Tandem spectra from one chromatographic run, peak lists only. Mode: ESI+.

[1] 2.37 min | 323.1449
89.060 35
116.965 19
132.957 8
133.083 9
138.033 32
147.039 43
148.037 8
156.044 9
160.047 48
160.989 14
161.049 14
162.986 9
164.072 8
176.984 9
178.999 37
180.980 9
181.063 19
182.061 54
192.012 9
203.000 18
204.075 100
205.019 57
222.021 15
223.024 9
225.091 10
226.089 17
227.086 14
231.032 24
235.092 31
248.096 8
249.047 59
270.115 9
277.072 13
293.067 19
321.169 9
323.147 17

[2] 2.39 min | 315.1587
80.053 2
89.060 12
100.991 2
124.079 3
128.105 2
133.087 7
139.054 4
144.079 4
145.016 3
148.062 2
152.060 3
159.036 2
161.018 3
161.066 7
163.030 7
166.086 2
177.115 4
181.041 4
182.064 2
183.080 2
189.044 6
196.087 5
207.057 16
210.246 2
221.137 2
225.067 6
227.115 3
233.068 6
249.075 2
251.081 13
271.129 2
277.095 9
278.101 4
293.145 3
313.132 2
315.157 100

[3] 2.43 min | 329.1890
87.043 15
89.060 100
90.063 9
113.062 4
117.088 7
133.086 78
134.089 16
135.095 8
136.094 4
144.079 47
156.102 5
166.089 15
177.114 42
178.117 10
182.987 4
188.104 10
195.125 4
210.116 8
221.140 10
239.149 5
255.085 4
263.112 6
263.907 4
266.984 5
281.052 5
283.177 10
284.031 4
308.962 4
309.103 4
309.194 6
316.184 4
329.193 22

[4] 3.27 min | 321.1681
83.009 11
93.067 12
98.976 11
113.125 12
115.114 10
132.056 17
134.997 13
145.066 17
150.968 15
151.078 10
153.125 14
158.979 35
161.065 10
161.136 13
165.089 59
178.128 12
181.073 13
183.133 13
187.114 10
200.078 12
201.128 20
203.087 11
233.187 11
235.143 11
251.161 12
261.151 26
262.149 19
263.119 10
273.015 11
273.106 11
273.996 11
280.057 11
280.984 10
291.035 56
319.201 11
321.171 100

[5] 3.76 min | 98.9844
87.005 24
96.544 5
98.983 100

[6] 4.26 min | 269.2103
75.044 8
79.055 8
85.101 5
95.088 10
107.088 7
109.102 7
111.066 8
116.988 12
123.093 9
123.115 5
124.168 7
163.148 13
167.065 8
191.183 7
192.175 6
194.129 4
209.196 6
269.209 100

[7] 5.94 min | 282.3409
83.103 18
85.120 5
86.078 8
86.115 4
93.089 11
95.106 14
97.085 10
97.123 16
98.125 4
109.126 3
110.129 3
111.141 11
114.115 6
121.131 3
125.122 5
125.159 5
128.135 3
135.145 8
139.143 3
142.152 4
149.167 5
153.161 7
156.173 5
163.185 3
168.184 3
170.190 4
177.203 2
181.199 4
184.209 3
191.230 3
198.228 6
247.296 19
248.303 4
265.311 18
266.317 5
282.341 100

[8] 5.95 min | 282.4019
79.087 11
81.104 78
85.102 15
86.098 20
93.109 28
95.126 100
97.107 62
99.121 16
100.119 95
101.121 14
107.130 57
109.146 31
111.128 51
114.139 96
115.144 13
121.154 89
125.150 29
128.164 79
129.168 14
135.176 63
139.172 52
142.186 42
153.193 26
156.205 61
161.136 12
167.216 36

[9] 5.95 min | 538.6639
81.106 4
87.081 8
89.098 74
95.127 12
103.086 7
109.150 11
117.141 5
131.127 4
133.143 74
155.167 4
175.170 4
177.188 37
178.191 7
211.213 4
282.798 3
283.298 19
287.273 12
341.417 7
377.332 4
391.360 4
392.373 9
407.399 12
421.419 16
422.418 5
424.432 3
433.387 5
437.456 7
509.508 5
510.507 7
521.631 100
522.499 6
522.633 24
523.627 6
535.553 6
538.665 31

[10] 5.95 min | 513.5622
231.186 1
275.228 10
276.234 1
455.528 3
456.535 1
513.561 100

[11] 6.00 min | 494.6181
81.104 10
87.081 11
89.098 73
90.102 7
92.104 4
95.125 20
102.110 5
103.084 15
105.113 4
109.148 17
133.144 100
160.179 4
172.213 4
177.190 51
195.083 4
207.211 8
221.233 10
237.998 4
239.251 41
239.969 4
240.261 6
243.225 11
267.282 4
283.173 4
283.830 4
284.334 5
295.303 4
477.581 75
478.582 20

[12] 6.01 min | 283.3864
81.101 26
91.093 26
97.107 33
100.115 35
107.129 26
109.149 31
114.135 33
122.163 38
125.152 50
128.167 27
129.127 31
135.172 50
136.181 35
142.180 21
149.196 68
153.194 100
156.200 49
167.212 48
192.157 26
196.187 28
207.177 29
210.173 29
230.090 26
239.150 39
239.234 28
252.233 73

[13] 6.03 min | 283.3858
80.090 32
82.106 33
83.120 68
86.095 28
93.110 83
95.128 35
105.115 35
118.119 31
133.137 25
135.174 35
149.197 100
168.151 27
181.216 32
183.195 23
189.867 37
195.164 55
198.027 15
198.144 21
199.175 29
210.211 22
212.847 19
212.913 15
221.205 22
222.213 30
240.219 38
241.228 26
252.226 36

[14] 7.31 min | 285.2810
85.101 18
89.060 22
97.101 11
107.084 12
111.086 12
125.137 18
149.130 12
187.170 8
195.184 13
201.186 10
209.192 12
215.198 13
226.035 9
227.172 7
233.138 12
248.232 8
257.241 14
283.269 18
283.321 12
285.279 100

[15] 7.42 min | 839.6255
171.139 4
199.171 8
227.202 100
228.205 10
255.234 11
283.264 5
837.678 7

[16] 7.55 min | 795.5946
143.104 4
171.138 19
172.140 2
197.121 3
199.133 3
199.170 16
200.174 2
227.201 100
228.205 13
255.234 15
256.235 2
271.225 2
283.264 23
284.267 4
311.294 5
367.365 2

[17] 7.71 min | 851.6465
227.202 100
228.205 14
255.233 93
256.236 15
387.311 2

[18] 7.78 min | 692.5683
89.059 1
95.085 1
119.087 1
131.068 1
131.084 1
143.108 5
161.136 2
171.140 2
175.146 1
177.108 1
187.136 1
189.161 2
199.170 1
223.068 1
227.201 42
228.090 1
228.206 5
240.147 1
242.987 1
255.234 6
283.266 1
284.271 1
311.297 5
312.297 1
323.267 1
367.356 3
414.289 2
552.537 2
553.542 3
636.820 1
637.443 1
651.551 1
692.569 100

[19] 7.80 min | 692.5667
83.083 1
93.070 1
105.075 1
117.089 2
118.086 1
126.076 1
135.116 2
143.105 6
144.113 2
145.051 1
149.132 2
160.123 1
171.138 2
175.134 2
183.117 1
185.126 1
199.169 5
200.175 2
227.202 38
228.204 6
255.205 1
255.234 4
256.240 1
283.259 2
311.295 12
312.309 3
313.293 2
325.126 1
326.314 1
358.978 1
379.765 2
414.296 3
457.436 1
534.519 1
552.533 4
692.567 100

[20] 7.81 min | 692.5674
89.060 2
93.071 2
97.066 2
113.058 2
125.129 2
135.120 4
143.106 7
169.120 2
171.140 9
173.093 2
177.139 2
197.074 2
199.152 2
199.176 4
227.201 51
228.203 10
233.177 2
255.236 6
256.230 3
266.288 2
283.261 13
285.269 2
311.296 19
312.302 5
326.315 7
391.254 3
414.298 2
482.346 2
517.379 2
530.921 3
552.536 18
553.585 3
687.473 3
689.436 3
690.466 3
692.568 100

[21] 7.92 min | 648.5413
82.066 3
90.063 2
95.086 4
133.085 3
143.106 7
156.111 2
171.134 2
172.140 3
199.173 4
227.201 58
228.202 6
252.265 2
255.228 3
255.253 2
256.236 3
264.269 50
265.270 11
282.280 8
283.268 8
284.157 2
311.295 10
312.308 6
322.318 3
359.028 2
359.279 2
367.360 2
368.388 2
380.384 2
473.432 3
614.627 4
616.627 2
632.635 30
633.635 6
634.643 4
645.426 2
648.541 100

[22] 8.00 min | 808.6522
108.087 1
171.139 16
172.143 1
199.173 2
227.202 19
228.205 3
255.233 18
256.238 3
283.265 1
311.296 12
312.300 2
334.171 1
352.176 1
387.318 1
804.549 1
808.654 100

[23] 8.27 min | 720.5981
81.030 1
81.071 1
117.090 1
125.025 1
132.088 1
139.113 1
143.111 1
171.135 2
185.132 1
197.128 1
199.170 3
200.174 1
222.067 1
226.911 1
227.203 18
228.200 4
255.233 24
256.231 1
283.263 3
284.267 1
309.278 1
310.295 1
311.295 3
341.346 1
403.992 1
438.027 1
480.446 1
498.006 1
659.507 1
675.534 1
708.009 1
717.500 1
717.555 1
718.533 1
718.571 1
720.598 100

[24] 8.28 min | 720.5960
83.085 1
85.100 1
87.045 1
99.080 1
115.078 1
128.076 1
133.086 1
139.077 1
142.101 1
171.138 3
175.133 1
181.108 1
184.076 1
199.169 5
214.180 1
216.144 1
227.201 16
228.203 2
233.171 1
254.240 1
255.232 19
256.237 3
283.264 2
284.270 1
309.273 1
310.293 1
311.297 3
325.236 1
395.367 1
396.388 1
411.363 1
641.129 1
675.517 1
717.484 1
718.612 1
720.594 100

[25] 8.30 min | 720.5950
89.061 2
116.077 1
117.095 1
120.939 1
171.116 1
171.139 2
175.133 2
176.117 1
199.169 6
200.175 1
226.999 1
227.201 21
228.206 5
245.222 1
255.231 22
256.231 1
269.249 1
283.264 3
284.267 1
306.145 1
309.280 4
310.721 1
311.290 2
338.188 1
339.329 1
345.188 1
355.071 1
357.277 1
375.319 1
387.394 1
395.392 2
396.390 1
664.472 1
715.104 1
718.585 4
720.597 100

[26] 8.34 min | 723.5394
81.069 2
89.062 1
95.046 1
103.037 1
105.067 1
117.095 2
121.065 1
133.083 1
149.138 1
177.115 1
199.171 1
203.183 1
227.201 3
228.206 1
255.227 1
283.262 1
286.202 1
306.133 1
309.285 4
310.282 2
311.294 5
312.302 1
395.338 1
395.390 8
396.393 4
397.391 1
439.411 1
441.277 1
469.320 1
574.730 1
665.427 1
702.603 1
720.600 6
721.453 1
721.602 3
723.537 100

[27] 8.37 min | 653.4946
227.199 1
228.207 1
236.236 1
250.250 1
252.271 1
256.236 1
264.268 14
265.272 2
282.280 2
368.388 1
425.290 1
614.623 1
615.624 1
632.631 6
633.640 2
653.494 100

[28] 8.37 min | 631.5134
227.201 98
228.204 11
255.232 100
256.235 12

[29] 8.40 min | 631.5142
199.170 3
227.201 100
228.205 14
255.232 92
256.236 16
283.263 3

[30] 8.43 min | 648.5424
199.169 8
227.202 100
228.205 13
255.233 85
256.237 15
264.270 13
265.274 3
283.266 8
284.268 2
632.635 7
648.540 11

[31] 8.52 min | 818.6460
227.202 100
228.206 15
309.281 87
310.284 18
814.613 62
815.616 34
816.619 8

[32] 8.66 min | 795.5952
227.202 4
228.205 2
283.264 1
309.278 2
310.284 2
791.648 2
792.653 6
793.654 6
795.596 100

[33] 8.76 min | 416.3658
122.073 4
123.081 8
135.081 4
150.068 12
151.075 100
152.081 11
164.082 4
176.084 2
177.092 13
191.108 15
205.121 5
219.136 2
416.366 92

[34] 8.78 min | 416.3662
95.086 3
122.073 2
123.081 10
135.080 3
137.059 2
150.069 13
151.076 100
152.080 9
161.060 3
164.085 3
177.092 10
191.108 20
205.126 5
416.366 86

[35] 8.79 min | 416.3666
95.086 1
97.102 1
122.073 2
123.082 4
150.069 7
151.076 68
152.081 8
163.075 2
164.085 2
177.092 7
191.108 13
205.124 4
416.367 100

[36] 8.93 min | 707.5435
227.202 2
228.204 1
283.262 2
284.266 1
309.284 1
311.294 1
425.282 1
704.604 7
705.602 3
707.542 100

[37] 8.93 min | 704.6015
85.102 2
87.042 2
93.068 2
98.988 2
119.089 3
160.120 3
166.085 3
173.138 2
199.132 3
199.171 3
227.159 2
227.202 100
228.206 9
255.234 3
256.231 3
281.250 2
283.264 16
306.290 2
309.200 4
309.279 96
310.281 16
311.295 3
322.159 3
323.285 2
350.155 4
357.147 2
443.305 3
507.383 3
574.413 2
583.476 2
584.550 2
701.230 3
702.523 3
702.592 12
704.605 55

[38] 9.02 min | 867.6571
98.982 1
123.117 1
227.203 2
228.208 1
255.235 5
256.237 4
257.239 1
283.267 1
284.272 1
287.138 1
309.280 7
310.283 3
311.295 3
312.300 1
533.253 1
593.285 1
594.289 1
863.534 1
863.700 5
864.719 11
865.718 8
867.655 100

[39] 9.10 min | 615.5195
199.169 8
227.202 100
228.205 13
230.218 3
255.232 48
256.235 13
257.242 3
283.265 88
284.268 17
309.280 4
311.292 7
312.303 3
334.311 2
613.335 3

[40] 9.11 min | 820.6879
81.072 1
95.085 1
108.955 1
117.088 1
129.887 1
133.094 1
139.112 1
139.146 1
177.163 1
227.201 5
255.233 31
256.235 3
261.270 1
283.150 1
283.262 6
309.280 21
310.141 1
310.284 4
311.294 7
312.306 1
315.257 1
353.313 1
541.356 1
801.750 1
817.608 1
818.674 11
818.753 1
820.691 100

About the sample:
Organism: Homo sapiens
MS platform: maXis
Sample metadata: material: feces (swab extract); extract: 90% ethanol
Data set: AMG 500 09202016
